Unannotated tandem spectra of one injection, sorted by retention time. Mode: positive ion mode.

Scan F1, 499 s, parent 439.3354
strong (>30%): 239.1488 91.0531 121.1006 159.1164 399.2474 139.1208 135.0727 208.1775 134.0879 227.0550 278.1940 287.1924 107.0820 133.0969

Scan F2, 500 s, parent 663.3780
strong (>30%): 177.0892 341.2652 377.1930 387.2403
medium (5-30%): 178.0932 625.4620 342.2696 626.4659 541.3755 245.1343 378.1953 542.3818 105.0305 455.3697

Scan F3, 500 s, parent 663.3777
strong (>30%): 177.0887 341.2650 377.1920
medium (5-30%): 342.2680 541.3694 369.2265 387.2339 625.4628 378.1948 105.0331 626.4656 178.0937 227.1258 313.2702

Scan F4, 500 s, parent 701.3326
strong (>30%): 337.1016 338.1054 163.0757
medium (5-30%): 699.3842 421.1954 441.2447 601.3397 663.5344 682.1927 699.6102 176.9873 212.0478 360.1792 377.1977

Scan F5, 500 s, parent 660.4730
strong (>30%): 177.0887 341.2650 377.1940
medium (5-30%): 105.0328 387.2362 483.3646 369.2242 342.2673 625.4641 227.1278 378.2008 455.3724 111.0434 365.1335

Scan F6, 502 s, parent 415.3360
strong (>30%): 401.2148 135.1097 397.3453 413.2916 394.2775 381.1090 118.0891 226.1542 227.1749 377.2917 119.0796 165.1727 177.0905 178.0894

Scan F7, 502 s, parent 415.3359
strong (>30%): 178.0903 109.1000 413.1797 233.1197 401.2156 413.3228 118.0740 217.2179 397.3357 139.1373 144.1105 259.2389 313.2467 371.0425

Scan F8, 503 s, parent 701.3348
strong (>30%): 337.1049 343.1498 163.0705
medium (5-30%): 699.4005 177.0898 232.1221 667.4767 225.1597 643.4144 683.5129 283.2473 377.1932 429.2537 121.0982

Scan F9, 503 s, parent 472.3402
strong (>30%): 171.0636 153.0526
medium (5-30%): 283.1886 172.0663 125.0580 189.0740 107.0471 175.0124 135.0395 395.3122 284.1914
weak (<5%): 154.0582 472.3353 136.0450

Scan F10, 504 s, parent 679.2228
strong (>30%): 365.1329 337.1026
medium (5-30%): 177.0887 341.2666 366.1360 377.1934 338.1050 105.0313 663.4147 379.2406 378.1985
weak (<5%): 523.2533 542.3566 283.2574

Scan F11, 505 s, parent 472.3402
strong (>30%): 171.0637
medium (5-30%): 153.0510 283.1881 125.0571 395.3178 107.0476 172.0646 175.0145 173.0656 309.7446 97.0644 135.0410
weak (<5%): 163.1424 150.1316

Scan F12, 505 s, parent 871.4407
strong (>30%): 561.4038 545.2451 560.3870 209.1281 695.3887 869.4836 867.5204 749.4190 377.1834 105.0288 149.1296 163.1450 201.1115 247.9273

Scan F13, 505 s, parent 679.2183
strong (>30%): 365.1334 177.0889 337.1021
medium (5-30%): 341.2667 366.1360 377.1957 338.1059 378.2001 105.0321 342.2671 663.4050 367.1422
weak (<5%): 178.0938 676.5963

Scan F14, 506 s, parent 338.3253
strong (>30%): 321.3097 279.2694 226.2122 135.1074 142.1197 137.1300 336.2700 223.1266 322.3111 100.0705 139.1091 149.1315 297.2898 197.1850

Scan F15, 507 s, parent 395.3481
strong (>30%): 393.2941 145.0989
medium (5-30%): 255.2080 117.0682 159.1140 157.0981 133.0982 147.1135 275.2723 173.1303 247.2430 125.1307 241.1933 131.0827

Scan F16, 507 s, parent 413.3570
strong (>30%): 395.3646 396.3708 411.3599
medium (5-30%): 187.1496 255.2090 160.1195 353.3157 159.1160 91.0507 227.1727 145.0980 177.0862 177.1243 173.1293

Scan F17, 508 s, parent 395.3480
strong (>30%): 393.2953 145.0986 159.1150 133.0987 117.0677 173.1298 105.0676
medium (5-30%): 157.0979 213.1615 241.1945 289.2839 255.2080 147.1144 275.2685

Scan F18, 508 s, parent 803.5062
strong (>30%): 413.2644
medium (5-30%): 414.2658 415.2653 365.1285 131.0957 489.3498 111.0775 229.2020 288.1264 413.1875 150.0220 410.2546 185.1274 277.2132

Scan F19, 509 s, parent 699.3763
strong (>30%): 177.0888 178.0913 378.1957 679.4277 505.3276 377.2020
medium (5-30%): 319.9252 568.1318 105.0341 697.4316 315.1989 343.1426 363.2518 557.3832

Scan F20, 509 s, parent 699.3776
strong (>30%): 177.0867 105.0307 377.1937 356.2829 178.0964 163.0745 227.1252 696.5500 93.0666 219.7774 697.3917 378.2002 677.4131 697.5528

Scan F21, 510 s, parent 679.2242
strong (>30%): 365.1329 337.1021 366.1372
medium (5-30%): 338.1056 377.1931 283.2607 177.0891
weak (<5%): 676.5997 364.8032 355.2771 101.0597 255.1701 173.1493 214.1577

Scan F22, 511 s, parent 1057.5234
strong (>30%): 1053.6151 1054.6096 177.0886 1055.6185 736.4322 945.4573 111.0429 545.2310 799.3769 481.2691 313.2312 599.2815 1055.6709 201.1058

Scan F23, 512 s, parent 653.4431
strong (>30%): 337.1017
medium (5-30%): 292.1509 352.1761 353.1742 338.1039 310.1638 339.1152 274.1417 229.1168 227.1239 246.1461 261.1130 651.5234 464.2913

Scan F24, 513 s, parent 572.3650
strong (>30%): 337.1017 365.1222 248.1265 279.1897 266.1367 227.2019 202.1190 337.1712 310.1823 364.0709 420.9467 249.1341 292.1531 367.2950

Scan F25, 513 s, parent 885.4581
strong (>30%): 177.0893 572.3879 545.2339 105.0324 509.3024 288.1164 764.4484 563.3528 882.5378 178.0918 510.3060 123.0443 882.5752 369.1447

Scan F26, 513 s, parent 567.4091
strong (>30%): 266.1368 248.1262 378.2612
medium (5-30%): 379.2612 267.1423 249.1281 175.1117 202.1211 119.0516 147.1164 133.0608 211.1296 117.0694 490.3911

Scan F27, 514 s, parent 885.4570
strong (>30%): 545.2342 177.0874 572.3874 745.3383 509.3045 377.1955 546.2470 573.3946 111.0415 763.4704 378.2011 178.0919 746.3464 764.4612

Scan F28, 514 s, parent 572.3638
strong (>30%): 202.1180 295.1136 268.1446 175.1105 249.1320 195.0690 337.1051 348.1937 395.8701 536.9919 268.0840 144.0851 161.1324 250.1326

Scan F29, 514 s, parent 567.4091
strong (>30%): 266.1378 248.1267 378.2600 202.1190
medium (5-30%): 267.1404 379.2670 175.1089 157.1009 268.1589 249.1250 230.1133 105.0688 491.3958 250.1362

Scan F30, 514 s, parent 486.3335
strong (>30%): 483.3834 175.0119 441.3011 105.0290 301.1571 245.0370 484.3779 216.9308 225.1239 418.9952 130.9934 141.1080 142.1150 484.4749

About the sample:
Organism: Homo sapiens
MS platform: maXis
Material: skin swab
Dataset: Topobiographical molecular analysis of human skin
